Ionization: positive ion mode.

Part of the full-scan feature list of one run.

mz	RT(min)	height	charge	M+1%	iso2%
300.976	11.52	1.6e1	-	-	-
984.553	11.53	5.9e1	1	47	-
1009.526	11.53	4.7e1	-	-	-
287.630	11.53	4.7e1	-	-	-
1011.526	11.53	4.5e1	-	-	-
1056.621	11.53	3.2e1	-	-	-
1010.507	11.53	3.1e1	-	-	-
1039.684	11.53	2.6e1	-	-	-
410.198	11.53	2.5e1	-	-	-
572.245	11.53	1.8e1	-	-	-
259.208	11.53	6.4e1	-	-	-
489.263	11.53	6.3e1	-	-	-
542.315	11.53	6.0e1	-	-	-
558.177	11.53	5.8e1	-	-	-
412.211	11.53	5.3e1	-	-	-
471.253	11.53	3.1e1	-	-	-
1026.611	11.53	3.0e1	-	-	-
113.014	11.53	1.6e1	-	-	-
336.265	11.54	7.6e1	-	-	-
1024.588	11.54	6.4e1	1	62	-
259.204	11.54	5.8e1	-	-	-
467.129	11.54	2.3e1	-	-	-
452.241	11.55	7.8e1	-	-	-
262.226	11.55	2.6e1	-	-	-
1075.501	11.56	4.6e1	-	-	-
506.260	11.56	3.9e1	-	-	-
1039.669	11.56	3.0e1	-	-	-
139.986	11.56	2.9e1	-	-	-
498.310	11.56	1.8e1	-	-	-
289.132	11.56	1.5e1	-	-	-
619.258	11.57	4.6e1	-	-	-
241.197	11.57	2.9e1	-	-	-
1073.474	11.57	2.8e1	-	-	-
539.750	11.57	2.4e1	-	-	-
543.289	11.58	5.2e1	-	-	-
546.796	11.58	4.0e1	-	-	-
542.768	11.58	2.6e1	-	-	-
1080.530	11.58	2.2e1	-	-	-
547.787	11.58	2.0e1	-	-	-
278.629	11.58	1.9e1	-	-	-
